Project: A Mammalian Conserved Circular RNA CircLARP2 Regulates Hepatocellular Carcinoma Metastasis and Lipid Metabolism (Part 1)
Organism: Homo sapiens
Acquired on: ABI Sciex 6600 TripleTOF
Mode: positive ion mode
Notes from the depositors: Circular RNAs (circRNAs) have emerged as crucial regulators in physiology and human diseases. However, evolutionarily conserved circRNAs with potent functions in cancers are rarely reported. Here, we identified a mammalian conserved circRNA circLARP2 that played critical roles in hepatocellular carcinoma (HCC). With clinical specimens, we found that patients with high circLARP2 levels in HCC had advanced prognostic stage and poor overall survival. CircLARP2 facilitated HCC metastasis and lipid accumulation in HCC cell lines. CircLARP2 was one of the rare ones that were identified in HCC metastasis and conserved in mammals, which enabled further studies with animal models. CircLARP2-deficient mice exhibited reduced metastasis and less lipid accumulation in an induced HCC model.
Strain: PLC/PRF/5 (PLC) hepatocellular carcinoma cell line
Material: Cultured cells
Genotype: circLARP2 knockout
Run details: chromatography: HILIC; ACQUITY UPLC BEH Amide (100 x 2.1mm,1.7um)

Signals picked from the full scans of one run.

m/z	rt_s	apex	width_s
169.059	471	3.6e3	6
130.049	471	2.9e3	7
215.047	472	6.8e3	8
752.986	472	3.6e3	7
534.997	472	2.2e3	6
840.909	472	9.6e3	4
669.796	472	9.6e3	3
233.057	472	8.7e3	9
290.144	472	8.4e3	11
291.127	472	7.0e3	6
378.148	472	6.8e3	4
274.970	472	4.9e3	9
262.135	472	4.9e3	6
134.043	472	3.9e3	4
507.102	472	3.8e3	4
227.068	472	3.6e3	6
1053.979	472	3.6e3	8
555.057	472	3.1e3	3
522.069	472	3.1e3	5
680.788	472	2.9e3	3
628.916	472	2.4e3	4
882.149	472	2.2e3	6
746.210	472	2.1e3	9
355.072	473	9.7e3	5
205.083	473	8.9e3	5
231.060	473	5.8e3	4
752.017	473	5.3e3	4
405.158	473	4.9e3	5
708.251	473	4.8e3	7
606.936	473	3.9e3	5
382.098	473	3.6e3	19
878.153	473	3.5e3	9
753.130	473	3.3e3	7
466.103	473	3.2e3	5
1054.179	473	3.0e3	9
690.240	473	2.8e3	7
555.815	473	2.7e3	18
366.137	473	2.5e3	9
752.846	473	2.5e3	6
753.420	473	2.5e3	5
